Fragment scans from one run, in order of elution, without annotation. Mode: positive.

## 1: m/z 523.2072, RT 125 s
++++, 60-100%: m/z 185.0916 249.0902 277.0858 328.1145
+++, 25-60%: m/z 120.0832 140.0698 157.0592 166.0852 185.0553 195.0774 201.1235 212.1051 213.0883 231.0618 231.1162 244.1671 261.1177 310.1023 341.2163 386.1560 392.1104 459.2064

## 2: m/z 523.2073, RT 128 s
++++, 60-100%: m/z 261.1233
+++, 25-60%: m/z 166.0860 185.0576 185.0932 247.1315 249.0913 262.1262 277.0857 328.1154 386.1572 392.1115
++, 5-25%: m/z 136.0765 167.0821 195.0768 213.0857 230.0774 233.1299 255.0629 256.1298 259.0774 276.1318 341.2157

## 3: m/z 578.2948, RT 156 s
++++, 60-100%: m/z 229.1591
+++, 25-60%: m/z 185.0958 376.1964
++, 5-25%: m/z 120.0498 155.0843 167.0846 175.1114 181.1012 203.1065 230.1616 245.0985 259.0792 267.1385 268.1336 288.1054 288.1962 312.1967 332.1330 350.1445 358.1848 377.1978 514.2950

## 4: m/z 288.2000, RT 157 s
++++, 60-100%: m/z 86.0993
+++, 25-60%: m/z 118.0891 129.1054
++, 5-25%: m/z 87.1019 130.1074 143.1211 171.1173 175.1118
+, 0-5%: m/z 157.1003

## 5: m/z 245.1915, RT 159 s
++++, 60-100%: m/z 86.0986 140.0047
+++, 25-60%: m/z 84.0465 84.0840 129.1034 144.0876 158.0176 176.0263 223.0478
++, 5-25%: m/z 84.9611 93.0473 95.0890 110.0228 120.0845 124.1228 130.0711 134.0768 174.0986 180.1221 192.0616 197.1316 237.0197

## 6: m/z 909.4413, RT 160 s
++++, 60-100%: m/z 215.1451
+++, 25-60%: m/z 455.2243
++, 5-25%: m/z 216.1472 456.2262
+, 0-5%: m/z 338.1427

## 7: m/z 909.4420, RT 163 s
++++, 60-100%: m/z 215.1445
+++, 25-60%: m/z 455.2240
++, 5-25%: m/z 216.1480 230.1193 456.2296
+, 0-5%: m/z 338.1456

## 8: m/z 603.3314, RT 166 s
++++, 60-100%: m/z 244.1375
++, 5-25%: m/z 136.0802 147.0814 169.1393 197.1349 233.1357 245.1392 261.1313 407.2039 603.3311
+, 0-5%: m/z 227.1091 360.2018 504.2589

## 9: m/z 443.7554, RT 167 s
++++, 60-100%: m/z 217.1245 235.1260
+++, 25-60%: m/z 110.0748 314.1799 363.1873
++, 5-25%: m/z 116.0740 155.0969 166.0675 181.1023 183.1542 199.1144 201.1297 207.1306 208.1143 218.1258 236.1284 266.1314 273.1722 276.1163 339.2122 364.1900 391.1823

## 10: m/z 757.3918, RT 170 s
++++, 60-100%: m/z 157.1014 185.0972 524.2847 757.3913
+++, 25-60%: m/z 227.1096 411.1982 670.3559
++, 5-25%: m/z 217.1234 264.1409 282.1508 324.1648 340.1946 412.1989 437.2486 454.2405 496.2856 525.2862 573.3008 574.2979 638.3284 671.3529 740.3665

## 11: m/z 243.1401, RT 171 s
++++, 60-100%: m/z 84.0472 86.0994
+++, 25-60%: m/z 132.1049
++, 5-25%: m/z 84.0842 85.0506 96.0466 103.0546 110.0740 120.0819 129.1047 133.1108 152.1101 197.1348
+, 0-5%: m/z 95.0601 114.0958 162.0614

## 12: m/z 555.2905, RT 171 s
++++, 60-100%: m/z 212.1085
+++, 25-60%: m/z 184.1123 201.1281 327.1741
++, 5-25%: m/z 86.0994 116.0743 125.0726 129.1058 167.0851 173.1332 195.0815 196.0658 197.1337 213.0955 230.1197 310.1474 314.2149 328.1771
+, 0-5%: m/z 110.0741 202.1317 229.1241 244.1349

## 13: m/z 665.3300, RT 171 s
++++, 60-100%: m/z 203.1085 229.1240 300.1628
++, 5-25%: m/z 136.0789 201.1288 204.1106 207.1180 213.1284 217.1234 230.1266 243.1408 301.1659 340.1694 366.1738 435.2329 436.2350 463.2282
+, 0-5%: m/z 86.0979 244.1355 314.1815 418.2090 453.2564

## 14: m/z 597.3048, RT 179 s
++++, 60-100%: m/z 229.1618
++, 5-25%: m/z 101.0744 155.0858 181.1026 183.1547 195.0830 209.0986 213.0933 230.1641 231.1057 241.0893 258.1168 314.1793 337.2328 369.1514
+, 0-5%: m/z 84.0477 167.0867 217.1263

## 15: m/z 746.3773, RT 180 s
++++, 60-100%: m/z 217.1408 244.1740 746.3784
+++, 25-60%: m/z 682.3763
++, 5-25%: m/z 129.1063 147.1173 218.1441 226.1622 245.1347 245.1760 259.0829 292.1384 328.1430 356.1374 475.2159 488.3015 683.3792 684.3817
+, 0-5%: m/z 167.0873 195.0834 411.2150 503.2106

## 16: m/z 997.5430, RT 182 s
++++, 60-100%: m/z 997.5444
+++, 25-60%: m/z 474.2252 684.3693
++, 5-25%: m/z 314.1812 346.1620 363.1892 446.2299 475.2285 524.3235 571.2810 604.3170 656.3732 685.3708
+, 0-5%: m/z 266.1327 315.1845 476.2760 489.2498 572.2816 605.3193 657.3737 686.3735 789.4487

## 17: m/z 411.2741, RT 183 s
++++, 60-100%: m/z 153.1082 215.1469
+++, 25-60%: m/z 139.1279 169.1397 181.1035 197.1358 298.1859
++, 5-25%: m/z 98.1004 112.1163 113.0758 116.0751 129.1066 141.1442 154.1107 166.0917 167.1237 195.1193 198.1369 199.1151 213.1317 216.1499 299.1884

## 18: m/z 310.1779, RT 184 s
++++, 60-100%: m/z 104.0557 120.0846 147.1182 217.1418 244.1727
+++, 25-60%: m/z 129.1077 130.0910 183.0925 195.1203
++, 5-25%: m/z 84.0843 98.0632 116.0751 130.0688 136.0820 181.1417 194.1357 218.1441 226.1641 237.1468 245.1759 254.1736 300.1805

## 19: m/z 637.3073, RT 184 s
++++, 60-100%: m/z 350.1846
+++, 25-60%: m/z 185.0996 217.0907 253.1281 341.1951
++, 5-25%: m/z 141.1076 157.1032 166.0927 169.1038 171.0832 186.1024 189.0949 244.1384 256.1378 267.1264 288.1300 312.1314 332.1727 342.1973 351.1875 421.2228
+, 0-5%: m/z 254.1321

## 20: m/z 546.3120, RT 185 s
++++, 60-100%: m/z 233.1378
+++, 25-60%: m/z 261.1334
++, 5-25%: m/z 116.0754 136.0815 143.1240 171.1196 234.1413 262.1370 279.1446 376.2005
+, 0-5%: m/z 268.1753 280.1470 377.2034

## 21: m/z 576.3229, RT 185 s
++++, 60-100%: m/z 217.1272 314.1831
+++, 25-60%: m/z 110.0760 155.0987 235.1280 266.1346 314.6636 363.1914
++, 5-25%: m/z 86.1001 101.0754 183.1572 195.1196 207.1311 218.1297 229.1635 249.1077 259.1453 315.1802 364.1926 500.2525 573.3343 574.3390

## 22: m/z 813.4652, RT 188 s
++++, 60-100%: m/z 217.1274 312.2034 528.3220 597.3448
+++, 25-60%: m/z 183.1562 211.1519 318.1782 496.2940 529.3253 813.4633
++, 5-25%: m/z 187.0781 197.1369 230.1219 244.1388 284.1350 286.1496 294.1917 302.1621 313.2064 383.2069 498.2744 598.3483

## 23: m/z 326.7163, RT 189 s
++++, 60-100%: m/z 130.0541 147.0821 169.1396 185.1714 244.1375
+++, 25-60%: m/z 86.0997 213.1672 227.1106
++, 5-25%: m/z 84.0477 101.0744 115.0904 128.1124 148.0862 170.1415 183.1559 186.1738 197.1347 211.1513 245.1404 282.2256 310.2212
+, 0-5%: m/z 131.0568

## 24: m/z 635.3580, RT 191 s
++++, 60-100%: m/z 314.1810
+++, 25-60%: m/z 217.1292
++, 5-25%: m/z 196.0665 245.1359 277.0929 296.1688 315.1830 360.2019 391.2453 419.2393
+, 0-5%: m/z 183.1547 211.1509 218.1325 259.0829

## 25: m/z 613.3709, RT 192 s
++++, 60-100%: m/z 284.1314
+++, 25-60%: m/z 155.0860 169.1387 383.2018 397.2182 514.3002 613.3704
++, 5-25%: m/z 187.0773 197.1332 215.1445 231.1754 243.1394 244.1354 254.1560 256.1355 285.1339 355.2073 369.2221 384.2072 468.2913 496.2875 515.3011

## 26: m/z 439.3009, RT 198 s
++++, 60-100%: m/z 229.1604 326.2147
++, 5-25%: m/z 86.0991 98.0627 126.0578 183.1537 211.1493 230.1636 327.2171

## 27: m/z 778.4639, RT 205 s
++++, 60-100%: m/z 326.2157 340.1700
+++, 25-60%: m/z 226.1249 229.1604 425.2598 453.2564 778.4632
++, 5-25%: m/z 198.1293 211.1475 230.1632 327.2177 341.1726 426.2628 437.2222 454.2587 522.3140 550.3094 566.3428
+, 0-5%: m/z 213.1291 230.1189 538.3453

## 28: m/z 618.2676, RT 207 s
++++, 60-100%: m/z 217.1374
+++, 25-60%: m/z 245.1324 259.0788
++, 5-25%: m/z 116.0726 167.0846 195.0794 218.1402 263.1422 328.1368 356.1316 360.1968 475.2058
+, 0-5%: m/z 264.1404 503.2021

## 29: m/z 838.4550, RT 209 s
++++, 60-100%: m/z 337.2269 365.2218 594.3306 838.4537
+++, 25-60%: m/z 230.1157 595.3315
++, 5-25%: m/z 155.0834 183.1516 217.1351 240.1720 245.1310 252.1371 338.2287 366.2236 399.2046 440.2549 577.3028 581.3512 596.3345 609.3438 610.3449 741.3982

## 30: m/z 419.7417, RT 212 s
++++, 60-100%: m/z 155.0875
+++, 25-60%: m/z 183.1560 213.0950 217.1416 230.1222 252.1430 337.2359
++, 5-25%: m/z 110.0750 120.0856 127.0923 129.1070 156.0901 172.1211 184.1588 231.1230 240.1798 245.1370 302.1599 338.2383 365.2311 371.2249 399.2166

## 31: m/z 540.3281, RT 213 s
++++, 60-100%: m/z 200.1471 215.1472
++, 5-25%: m/z 86.0999 126.0969 141.1076 155.1239 167.1238 183.1194 183.1565 195.1202 201.1496 211.1520 216.1497 228.1417 294.1907 308.2068 312.2026 391.2476 409.2576 426.2858 519.3101 537.3210

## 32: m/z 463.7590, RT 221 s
++++, 60-100%: m/z 217.1366 245.1204
+++, 25-60%: m/z 120.0826 169.1358 195.1157 342.1850 455.2702
++, 5-25%: m/z 84.0464 126.0566 167.1209 181.0996 197.1310 209.0969 226.1209 233.1675 246.1268 294.1856 343.1891 358.2166 427.2739 441.2542 456.2727

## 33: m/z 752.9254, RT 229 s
++++, 60-100%: m/z 215.1408
+++, 25-60%: m/z 226.1200 340.1627 453.2459
++, 5-25%: m/z 173.1295 211.1452 216.1425 229.1555 230.1146 244.1295 308.1975 316.1877 341.1627 425.2517 454.2472 522.2664 537.3046 635.3530 636.3428 638.3534 653.3625 654.3629

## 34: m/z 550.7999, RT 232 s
++++, 60-100%: m/z 230.1174
+++, 25-60%: m/z 136.0780 155.0845 183.1523 337.2276
++, 5-25%: m/z 116.0731 120.0827 133.0632 211.1485 213.0909 217.1369 231.1194 235.1480 240.1751 245.1316 246.1355 252.1389 263.1431 338.2299 365.2242 366.2259 399.2086

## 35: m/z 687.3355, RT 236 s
++++, 60-100%: m/z 229.1561
++, 5-25%: m/z 167.0829 183.1507 184.1083 185.0936 189.0883 212.1038 217.0830 223.1556 230.1585 251.1503 288.1194 309.1461 440.2500 534.2205
+, 0-5%: m/z 195.0782 211.1447

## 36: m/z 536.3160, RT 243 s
++++, 60-100%: m/z 229.1588 326.2123
++, 5-25%: m/z 183.1154 230.1617 327.2148
+, 0-5%: m/z 195.1152

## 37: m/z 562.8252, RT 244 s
++++, 60-100%: m/z 120.0828 171.1513 199.1103 217.1344 227.1044 245.1277 342.1836 344.1842 455.2687
+++, 25-60%: m/z 129.1020 181.1001 195.1150 199.1466 229.1203 230.1160 292.1678 345.1852 427.2747 428.2761 456.2708 472.2946 555.3309

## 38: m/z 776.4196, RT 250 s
++++, 60-100%: m/z 245.1126
+++, 25-60%: m/z 583.3193
++, 5-25%: m/z 120.0805 169.1333 197.1279 217.1313 230.1124 246.1153 296.1958 331.1589 342.1788 355.1582 395.2613 455.2611 472.2887 584.3247 608.3347 626.3447 707.4036 725.4152 726.4162 774.3721

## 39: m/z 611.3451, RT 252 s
++++, 60-100%: m/z 245.1135
+++, 25-60%: m/z 197.1286 296.1960
++, 5-25%: m/z 120.0805 148.0606 169.1338 181.0970 195.1129 217.1343 246.1160 297.1985 342.1802 355.1590 395.2635 427.2691 455.2639 472.2914 492.3153 583.3215
+, 0-5%: m/z 209.0919 367.2679 393.2493

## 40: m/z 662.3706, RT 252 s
++++, 60-100%: m/z 245.1125
++, 5-25%: m/z 120.0803 169.1340 197.1290 199.1093 217.1334 246.1168 296.1942 298.1754 342.1789 369.2472 397.2426 398.2488 427.2653 455.2638 496.3098 497.3154 583.3201 584.3239
+, 0-5%: m/z 195.1130 244.1269 297.1863

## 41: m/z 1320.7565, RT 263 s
++++, 60-100%: m/z 926.4992 1320.7589
+++, 25-60%: m/z 583.3231 927.4971 977.5792 978.5887
++, 5-25%: m/z 169.1347 197.1303 230.1105 296.1996 297.2019 367.2668 395.2673 455.2626 456.2777 492.3162 584.3241 736.4458 849.5150 850.5284 928.5052 1318.6555

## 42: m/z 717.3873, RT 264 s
++++, 60-100%: m/z 245.1142 409.2076
+++, 25-60%: m/z 169.1342 381.2119 508.2770 583.3221
++, 5-25%: m/z 148.0636 195.1127 197.1280 229.1557 246.1173 296.1946 310.1416 342.1807 355.1626 382.2180 410.2090 427.2681 455.2635 472.2928 509.2803 584.3257

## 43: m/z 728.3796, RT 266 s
++++, 60-100%: m/z 169.1335 245.1123 310.1422 409.2067
+++, 25-60%: m/z 183.1471 197.1298 200.1406 211.1463 227.1060 229.1553 230.1134 292.1297 342.1853 381.2144 410.2108 480.2842 508.2783 607.3452
++, 5-25%: m/z 268.2029 296.1932 382.2158 583.3235

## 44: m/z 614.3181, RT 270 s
++++, 60-100%: m/z 261.1291
+++, 25-60%: m/z 183.1467 211.1413 289.1230
++, 5-25%: m/z 116.0693 120.0780 166.0604 176.0428 184.1508 194.0541 212.1405 229.1502 244.1255 262.1341 290.1255 326.2015 327.2054 348.1809 386.1747 431.2350 611.3079 612.3069

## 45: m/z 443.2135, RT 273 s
++++, 60-100%: m/z 110.0710
+++, 25-60%: m/z 116.0698 274.1518 377.1886
++, 5-25%: m/z 84.0835 129.1023 131.0699 168.1140 172.1069 177.0961 181.1302 182.1090 197.1253 217.0769 217.1308 229.1001 240.1302 249.1257 266.1603 311.1277 383.1520 395.1982

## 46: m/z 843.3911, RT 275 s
++++, 60-100%: m/z 843.3933
+, 0-5%: m/z 116.0685 120.0797 129.1026 148.0589 155.1141 211.1532 226.1205 227.1030 229.1483 230.1144 230.1556 244.1229 326.2021 342.1785 344.1767 583.3149 771.4106 772.4059 799.4054 815.3821 827.4243

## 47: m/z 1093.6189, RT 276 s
++++, 60-100%: m/z 344.1808
+++, 25-60%: m/z 926.4969
++, 5-25%: m/z 199.1075 227.1034 229.1185 342.1833 345.1841 455.2644 472.2379 472.2925 583.3229 584.3239 638.3503 865.4746 927.5024 928.4997 1033.6112
+, 0-5%: m/z 247.1288 308.1968 933.5430 1032.6074

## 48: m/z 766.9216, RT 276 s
++++, 60-100%: m/z 344.1806 381.2120 409.2074 508.2719
+++, 25-60%: m/z 169.1338 227.1045 229.1162 310.1407 410.2083 480.2799 583.3222 584.3265
++, 5-25%: m/z 197.1253 217.1355 244.1290 292.1286 295.1903 296.1975 342.1822 427.2694 455.2703 509.2768

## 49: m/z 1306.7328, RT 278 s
++++, 60-100%: m/z 344.1814 926.4991
+++, 25-60%: m/z 345.1837 583.3217 653.3554 927.4938
++, 5-25%: m/z 227.1006 229.1152 340.1584 342.1805 409.2481 453.2482 454.2289 455.2677 472.2371 473.2994 486.2720 585.3218 636.3445 654.3542 655.3690 928.5025

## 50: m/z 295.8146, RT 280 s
++++, 60-100%: m/z 110.0709
+++, 25-60%: m/z 116.0719
++, 5-25%: m/z 82.0869 103.0515 120.0799 129.1025 130.0825 136.0737 155.0926 167.1233 168.1100 172.0623 186.1273 209.0915 213.1241 230.1415 231.1279 241.1201 248.1508 258.1530 259.1444 276.1755

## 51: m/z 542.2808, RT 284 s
++++, 60-100%: m/z 136.0770 229.1549
+++, 25-60%: m/z 115.0893 116.0721 155.0809 167.0823 183.1508 211.1457 213.0869 217.1366 312.1558 365.2198
++, 5-25%: m/z 110.0699 120.0803 129.1011 138.1268 184.1490 245.1291 337.1601 367.1617 447.2281 475.2214

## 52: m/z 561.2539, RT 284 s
++++, 60-100%: m/z 441.2148 547.2543 561.2528
+++, 25-60%: m/z 110.0716 229.1576 301.1461 391.6842 394.6971 430.1855 441.7192 525.2610 525.7645 526.2606
++, 5-25%: m/z 126.0568 136.0761 167.0909 179.1275 213.1257 223.1084 268.1203 476.2335 500.2289

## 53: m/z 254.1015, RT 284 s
++++, 60-100%: m/z 181.0771 209.0718 227.0822
++, 5-25%: m/z 80.0506 84.0840 87.0464 88.0486 103.0527 110.0702 130.0676 149.0226 152.0649 154.0662 155.0704 169.0597 182.0659 182.0828 195.0430 210.0759 216.1124 228.0859 228.1814

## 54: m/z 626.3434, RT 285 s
++++, 60-100%: m/z 183.1535 273.1403 301.1353
+++, 25-60%: m/z 211.1480
++, 5-25%: m/z 110.0737 116.0735 184.1574 188.0506 206.0609 212.1498 229.1595 244.1325 274.1443 301.1735 302.1372 326.2148 327.2121 341.1884 398.1915 399.1906 511.2752
+, 0-5%: m/z 227.1112

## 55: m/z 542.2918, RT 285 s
++++, 60-100%: m/z 116.0721 136.0798 155.0858 183.1537 213.0906 229.1612 284.1663 337.2323
+++, 25-60%: m/z 120.0849 187.1117 217.1352 230.1642 233.1440 252.1384 261.1365 311.1806 312.1648 337.1737 358.1915 376.1545 475.2275 539.3165

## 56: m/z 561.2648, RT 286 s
++++, 60-100%: m/z 525.2714 525.7743 561.2639
+++, 25-60%: m/z 110.0737 197.1330 229.1576 394.2014 430.6987 441.2242 441.7259 476.2285
++, 5-25%: m/z 201.1259 211.1488 260.1427 272.1372 345.6739 399.1771 430.1943 454.2112 475.7388 512.2634 526.2758

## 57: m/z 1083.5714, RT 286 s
++++, 60-100%: m/z 1083.5723
+++, 25-60%: m/z 365.2250
++, 5-25%: m/z 211.1495 213.1286 217.0930 229.1671 261.1328 326.2112 337.2285 475.2199 476.2349 583.3525 609.3529 676.3798 691.3608 719.3615 761.4185 773.4229 839.4560 971.5700 1055.5964 1056.6024

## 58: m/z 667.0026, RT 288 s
++++, 60-100%: m/z 244.1311 341.1824
+++, 25-60%: m/z 120.0810 183.1501 207.1134 211.1459 215.1461 229.1569 243.1347 257.1055 285.1070 338.1717 342.1888 353.2408 377.2158 388.1754 395.2325 477.2657 510.2204
++, 5-25%: m/z 130.0522 310.1377 640.8197

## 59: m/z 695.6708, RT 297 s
++++, 60-100%: m/z 428.2121
+++, 25-60%: m/z 183.1467 323.1648 331.1564 388.6786 430.2169
++, 5-25%: m/z 120.0828 129.1028 207.1217 226.1198 234.1057 235.1097 296.1629 314.1274 341.1814 342.1584 395.2287 411.1425 479.7365 628.3100 650.3791 690.3376

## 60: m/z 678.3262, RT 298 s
++++, 60-100%: m/z 183.1503 211.1440 325.1278 353.1236
+++, 25-60%: m/z 326.1311 326.2064
++, 5-25%: m/z 116.0700 120.0808 129.1006 184.1534 211.1770 212.1454 215.1343 229.1561 230.1141 250.0758 258.0553 325.2113 346.0373 450.1796 527.2814 628.2958

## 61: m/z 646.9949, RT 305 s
++++, 60-100%: m/z 120.0804 235.1166 428.2128
+++, 25-60%: m/z 110.0734 155.0936 195.1131 211.1413 216.0946 226.1201 266.1234 278.1489 296.1623 323.1721 331.1627 363.1754 377.2172 419.7145 420.2154 429.2184 500.2333 558.2888 628.2959

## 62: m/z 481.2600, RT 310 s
++++, 60-100%: m/z 481.2621
++, 5-25%: m/z 82.0675 105.0334 115.0104 120.0829 129.0999 130.0640 146.0624 153.1080 163.1294 166.0980 172.1007 174.1290 212.1275 231.1208 247.9377 267.1447 273.1020 284.0785 305.0462 328.7398 386.9256

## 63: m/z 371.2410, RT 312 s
++++, 60-100%: m/z 371.2389
++, 5-25%: m/z 92.0569 112.0895 123.0839 129.1013 137.0459 140.0715 156.9835 167.0696 179.0983 199.0859 202.2004 207.0227 271.1012 283.1145 286.1932 287.0292 319.0667 323.0808 328.8805 329.1291 329.1906

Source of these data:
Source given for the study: environmental samples
MS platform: maXis
Preparation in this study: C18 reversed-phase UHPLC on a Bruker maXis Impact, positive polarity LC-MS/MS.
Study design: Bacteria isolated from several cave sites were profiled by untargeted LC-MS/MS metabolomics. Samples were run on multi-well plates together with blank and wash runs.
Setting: cave
Material: bacterial isolate
Study: Cave Bacteria Metabolic Profiling
Keywords: Cave Bacteria
